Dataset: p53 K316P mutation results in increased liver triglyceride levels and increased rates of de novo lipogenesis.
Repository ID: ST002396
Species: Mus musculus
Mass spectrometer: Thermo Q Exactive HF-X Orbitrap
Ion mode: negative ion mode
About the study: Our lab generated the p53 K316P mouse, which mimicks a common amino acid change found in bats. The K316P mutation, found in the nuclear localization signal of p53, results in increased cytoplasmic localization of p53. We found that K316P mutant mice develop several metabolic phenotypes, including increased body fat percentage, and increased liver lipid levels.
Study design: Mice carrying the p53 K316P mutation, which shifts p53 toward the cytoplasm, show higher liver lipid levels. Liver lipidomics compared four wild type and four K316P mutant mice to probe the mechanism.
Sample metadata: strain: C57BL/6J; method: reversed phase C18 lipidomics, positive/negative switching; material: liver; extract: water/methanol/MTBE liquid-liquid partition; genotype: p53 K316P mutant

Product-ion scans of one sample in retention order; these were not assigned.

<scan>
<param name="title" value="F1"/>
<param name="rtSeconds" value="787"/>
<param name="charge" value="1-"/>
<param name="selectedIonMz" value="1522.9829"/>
<mzs>141.958 152.995 279.233 280.236 302.238 305.249 306.252 328.234 415.224 520.856</mzs>
<intensities>59 564 999 271 202 236 84 73 157 78</intensities>
</scan>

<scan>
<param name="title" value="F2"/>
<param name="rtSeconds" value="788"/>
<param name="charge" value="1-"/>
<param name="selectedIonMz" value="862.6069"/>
<mzs>61.014 63.003 139.927 213.012 302.236 309.141 343.089 624.937 713.184</mzs>
<intensities>531 241 231 252 999 217 257 262 404</intensities>
</scan>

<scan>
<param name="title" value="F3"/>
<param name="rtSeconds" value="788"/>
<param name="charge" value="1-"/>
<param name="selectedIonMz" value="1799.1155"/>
<mzs>302.243 713.367</mzs>
<intensities>999 632</intensities>
</scan>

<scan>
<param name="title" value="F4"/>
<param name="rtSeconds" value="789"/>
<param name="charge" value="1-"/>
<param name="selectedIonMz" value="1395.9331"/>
<mzs>152.995 253.217 279.233 302.189 389.210 415.226 515.984 635.787 654.018 669.443 710.451 822.896</mzs>
<intensities>605 773 999 183 185 158 87 76 80 114 127 111</intensities>
</scan>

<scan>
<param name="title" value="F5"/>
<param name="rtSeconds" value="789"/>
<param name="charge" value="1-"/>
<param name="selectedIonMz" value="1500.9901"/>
<mzs>130.257 138.372 152.995 180.025 216.654 279.233 280.236 281.240 1439.243</mzs>
<intensities>82 102 488 89 381 999 551 163 105</intensities>
</scan>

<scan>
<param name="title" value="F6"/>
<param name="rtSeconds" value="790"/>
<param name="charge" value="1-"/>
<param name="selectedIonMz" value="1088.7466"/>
<mzs>124.040 143.119 155.082 178.847 186.125 197.129 256.204 302.235 710.974 893.601 1088.740</mzs>
<intensities>221 325 566 245 585 719 495 999 277 275 271</intensities>
</scan>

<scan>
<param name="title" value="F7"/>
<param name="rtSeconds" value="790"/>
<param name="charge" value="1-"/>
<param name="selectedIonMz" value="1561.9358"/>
<mzs>110.681 113.277 152.995 279.233 303.232 381.437 415.222 693.089 839.442 853.431 877.430 1068.629 1469.530 1493.942</mzs>
<intensities>58 47 235 999 69 49 86 60 62 52 61 56 73 115</intensities>
</scan>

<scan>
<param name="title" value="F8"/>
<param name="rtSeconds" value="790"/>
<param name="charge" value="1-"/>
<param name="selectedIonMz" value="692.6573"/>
<mzs>61.002 192.105 215.172 302.237</mzs>
<intensities>999 384 401 756</intensities>
</scan>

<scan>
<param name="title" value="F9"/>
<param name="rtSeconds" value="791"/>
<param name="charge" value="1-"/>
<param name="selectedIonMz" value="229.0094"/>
<mzs>229.009</mzs>
<intensities>999</intensities>
</scan>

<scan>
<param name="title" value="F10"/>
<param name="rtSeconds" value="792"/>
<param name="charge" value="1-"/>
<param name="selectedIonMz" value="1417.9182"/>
<mzs>152.995 227.203 253.218 270.336 279.234 415.224 492.527 711.089 827.430 952.648 1417.897</mzs>
<intensities>373 176 784 78 999 111 90 139 109 91 166</intensities>
</scan>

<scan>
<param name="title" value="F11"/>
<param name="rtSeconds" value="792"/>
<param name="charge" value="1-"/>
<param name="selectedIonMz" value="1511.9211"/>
<mzs>152.995 253.218 279.233 280.237 415.225 827.416 853.438 1443.916</mzs>
<intensities>235 287 999 60 89 60 57 74</intensities>
</scan>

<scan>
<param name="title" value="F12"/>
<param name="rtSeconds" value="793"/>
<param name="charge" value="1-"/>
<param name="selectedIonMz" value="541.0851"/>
<mzs>61.011 65.992 87.947 143.909 195.023 213.014 302.183 497.095 501.000</mzs>
<intensities>86 41 40 42 102 813 77 999 46</intensities>
</scan>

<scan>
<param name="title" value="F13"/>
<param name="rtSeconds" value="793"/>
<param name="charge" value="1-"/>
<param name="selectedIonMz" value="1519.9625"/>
<mzs>112.676 152.995 158.889 161.904 182.080 193.838 279.233 302.188 415.226 645.021 710.649 710.774 1519.955</mzs>
<intensities>74 383 75 81 78 81 999 310 101 90 108 166 128</intensities>
</scan>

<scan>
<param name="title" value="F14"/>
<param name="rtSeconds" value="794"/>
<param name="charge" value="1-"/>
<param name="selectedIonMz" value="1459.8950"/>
<mzs>152.995 173.062 253.217 279.233 324.715 415.228 454.482 465.318 710.892 1459.882</mzs>
<intensities>264 95 342 999 107 167 95 118 131 117</intensities>
</scan>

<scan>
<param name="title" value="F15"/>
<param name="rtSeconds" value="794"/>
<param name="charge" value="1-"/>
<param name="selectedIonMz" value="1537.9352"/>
<mzs>152.995 254.943 279.233 302.183 415.227 853.435 1469.938</mzs>
<intensities>175 42 999 48 103 103 115</intensities>
</scan>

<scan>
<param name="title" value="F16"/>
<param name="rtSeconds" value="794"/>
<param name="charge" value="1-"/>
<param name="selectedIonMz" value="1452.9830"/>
<mzs>152.995 153.999 155.000 279.233 280.236 281.240 282.244 415.225 416.231 417.231 418.238 433.237 434.238 659.083 696.473 697.478 699.482</mzs>
<intensities>520 55 92 999 955 437 123 100 105 102 63 54 56 40 49 58 45</intensities>
</scan>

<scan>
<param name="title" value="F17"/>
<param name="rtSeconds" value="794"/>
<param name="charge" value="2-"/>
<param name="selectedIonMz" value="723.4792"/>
<mzs>152.995 279.233 280.236 415.225</mzs>
<intensities>100 999 88 61</intensities>
</scan>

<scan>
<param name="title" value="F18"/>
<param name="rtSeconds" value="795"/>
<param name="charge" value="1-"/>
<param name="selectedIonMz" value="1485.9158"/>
<mzs>152.995 279.233 415.226 869.405 1485.901</mzs>
<intensities>165 999 129 58 80</intensities>
</scan>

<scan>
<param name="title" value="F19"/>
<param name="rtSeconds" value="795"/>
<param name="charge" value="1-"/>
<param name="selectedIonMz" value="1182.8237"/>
<mzs>107.937 114.873 185.833 217.164 280.107 493.242</mzs>
<intensities>238 240 255 999 230 256</intensities>
</scan>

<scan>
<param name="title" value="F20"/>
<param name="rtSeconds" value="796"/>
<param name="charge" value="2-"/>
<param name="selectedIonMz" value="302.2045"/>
<mzs>52.759 55.898 60.720 65.606 101.264 118.654 132.148 173.261 217.165 282.980 299.070</mzs>
<intensities>203 210 298 182 217 209 220 235 999 426 220</intensities>
</scan>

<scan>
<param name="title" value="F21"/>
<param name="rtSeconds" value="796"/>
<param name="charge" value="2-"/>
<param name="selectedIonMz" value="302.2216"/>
<mzs>58.596 60.656 63.195 88.194 117.529 122.184 204.679 216.989 218.838 257.021</mzs>
<intensities>421 500 337 329 337 365 367 503 999 692</intensities>
</scan>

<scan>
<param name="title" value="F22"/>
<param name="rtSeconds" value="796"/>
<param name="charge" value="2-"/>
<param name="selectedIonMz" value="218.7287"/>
<mzs>60.655 61.179 77.019 98.674 104.830 132.990 143.033 154.992 170.987 178.992 198.981 198.999</mzs>
<intensities>206 176 175 169 189 297 183 247 595 800 999 647</intensities>
</scan>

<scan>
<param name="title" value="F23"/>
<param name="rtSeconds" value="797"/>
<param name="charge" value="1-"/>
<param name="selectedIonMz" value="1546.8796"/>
<mzs>260.614 279.233 304.893 342.908 360.917 367.257 561.049 623.148 709.315 977.424 1238.625 1546.883</mzs>
<intensities>120 800 498 233 288 127 123 759 215 276 180 999</intensities>
</scan>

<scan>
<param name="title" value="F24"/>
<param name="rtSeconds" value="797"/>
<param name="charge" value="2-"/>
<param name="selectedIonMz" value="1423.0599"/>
<mzs>152.995 253.217 254.221 279.233 280.237 389.210 415.225 416.229 433.234 669.450 670.453 695.466</mzs>
<intensities>491 409 104 999 282 101 180 52 47 42 44 47</intensities>
</scan>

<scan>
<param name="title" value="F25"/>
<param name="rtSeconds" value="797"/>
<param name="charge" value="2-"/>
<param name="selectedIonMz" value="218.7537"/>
<mzs>53.700 56.895 61.011 66.091 72.675 95.709 101.998 107.387 132.989 150.004 154.992 170.986 178.992 190.993 191.204 198.981 198.999</mzs>
<intensities>209 212 393 233 231 250 201 223 292 203 257 458 849 296 210 999 734</intensities>
</scan>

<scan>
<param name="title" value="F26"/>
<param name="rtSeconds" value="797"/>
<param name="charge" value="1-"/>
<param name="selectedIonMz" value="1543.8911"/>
<mzs>153.385 182.545 185.960 226.862 279.233 355.916 537.021 542.545 926.755 1078.568</mzs>
<intensities>323 341 332 385 868 999 379 395 360 406</intensities>
</scan>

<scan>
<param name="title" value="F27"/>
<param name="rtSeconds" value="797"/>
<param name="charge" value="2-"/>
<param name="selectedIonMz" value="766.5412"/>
<mzs>61.001 61.004 73.913 74.799 74.892 179.425 270.716 303.233 502.609 703.012</mzs>
<intensities>970 961 540 602 518 542 629 999 890 757</intensities>
</scan>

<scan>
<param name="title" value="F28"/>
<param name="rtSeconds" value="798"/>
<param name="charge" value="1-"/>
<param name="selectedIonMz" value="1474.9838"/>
<mzs>152.995 279.233 280.236 305.249 306.252 415.226 416.230 433.236</mzs>
<intensities>425 999 225 164 47 178 61 71</intensities>
</scan>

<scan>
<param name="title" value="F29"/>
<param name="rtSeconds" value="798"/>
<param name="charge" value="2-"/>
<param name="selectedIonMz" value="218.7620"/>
<mzs>52.818 61.010 61.013 63.369 70.413 73.258 74.551 84.304 126.206 146.718 154.992 159.560 168.181 170.987 178.992 190.993 198.982 198.999</mzs>
<intensities>247 443 267 222 189 208 266 215 218 289 308 215 213 589 806 390 999 909</intensities>
</scan>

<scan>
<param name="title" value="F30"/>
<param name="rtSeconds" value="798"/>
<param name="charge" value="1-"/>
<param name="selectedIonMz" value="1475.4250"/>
<mzs>152.995 279.233 280.236 305.249 306.252 415.226 416.229 433.236</mzs>
<intensities>439 999 308 170 62 183 65 64</intensities>
</scan>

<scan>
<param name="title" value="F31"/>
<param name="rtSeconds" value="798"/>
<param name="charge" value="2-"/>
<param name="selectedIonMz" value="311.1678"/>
<mzs>50.982 57.399 59.215 60.725 69.506 76.447 172.986 183.012 184.019 202.234 217.007 217.032 250.992 290.983 293.211 311.169</mzs>
<intensities>9 11 11 17 10 10 11 90 17 11 22 30 17 65 14 999</intensities>
</scan>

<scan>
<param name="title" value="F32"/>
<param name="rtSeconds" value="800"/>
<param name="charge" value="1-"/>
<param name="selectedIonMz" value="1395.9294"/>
<mzs>152.995 217.954 227.202 253.217 279.233 298.143 389.209 415.227 643.434 687.530 728.674 732.094 758.070 1298.813</mzs>
<intensities>586 169 273 291 999 63 100 146 87 64 64 59 81 69</intensities>
</scan>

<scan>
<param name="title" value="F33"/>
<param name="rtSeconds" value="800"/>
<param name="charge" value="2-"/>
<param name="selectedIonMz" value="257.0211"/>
<mzs>57.308 60.684 88.907 93.843 110.983 110.994 131.787 196.261 213.014 216.989 217.929 228.988 236.996</mzs>
<intensities>86 110 72 73 70 62 70 88 999 274 141 189 172</intensities>
</scan>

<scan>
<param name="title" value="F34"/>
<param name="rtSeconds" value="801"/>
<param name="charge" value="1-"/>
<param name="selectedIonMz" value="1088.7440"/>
<mzs>143.118 155.082 186.123 197.128 256.203 537.358 572.989 711.355 839.461 893.616 1088.750</mzs>
<intensities>715 814 685 999 511 440 444 619 407 681 761</intensities>
</scan>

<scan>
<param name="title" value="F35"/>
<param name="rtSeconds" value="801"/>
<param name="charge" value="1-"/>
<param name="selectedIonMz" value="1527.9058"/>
<mzs>152.996 165.541 265.869 279.233 506.671 710.872 1326.233</mzs>
<intensities>356 152 123 999 135 284 149</intensities>
</scan>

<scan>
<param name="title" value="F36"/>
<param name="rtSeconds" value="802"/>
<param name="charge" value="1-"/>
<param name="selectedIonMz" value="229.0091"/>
<mzs>229.009</mzs>
<intensities>999</intensities>
</scan>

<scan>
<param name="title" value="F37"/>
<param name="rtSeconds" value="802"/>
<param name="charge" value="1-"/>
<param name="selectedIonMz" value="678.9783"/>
<mzs>61.012 166.992 198.115 299.363 302.183 314.987 678.975</mzs>
<intensities>77 999 45 43 95 165 166</intensities>
</scan>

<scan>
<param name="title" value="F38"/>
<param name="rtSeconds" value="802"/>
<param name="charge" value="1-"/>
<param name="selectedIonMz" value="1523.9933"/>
<mzs>149.261 152.995 177.989 279.233 302.235 305.249 307.264 315.451 340.099 415.226 590.466 634.030</mzs>
<intensities>50 407 53 999 189 69 192 59 56 251 61 59</intensities>
</scan>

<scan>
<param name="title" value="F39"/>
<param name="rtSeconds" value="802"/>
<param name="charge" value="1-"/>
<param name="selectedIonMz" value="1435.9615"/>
<mzs>152.995 173.108 205.189 267.234 279.233 302.185 403.225 415.227 648.821 709.304 1130.422 1431.755</mzs>
<intensities>435 56 44 266 999 120 54 169 48 49 52 54</intensities>
</scan>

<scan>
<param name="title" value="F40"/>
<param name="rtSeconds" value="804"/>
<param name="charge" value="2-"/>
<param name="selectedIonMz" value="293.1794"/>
<mzs>96.959 193.159 215.091 272.996 293.179</mzs>
<intensities>576 48 30 23 999</intensities>
</scan>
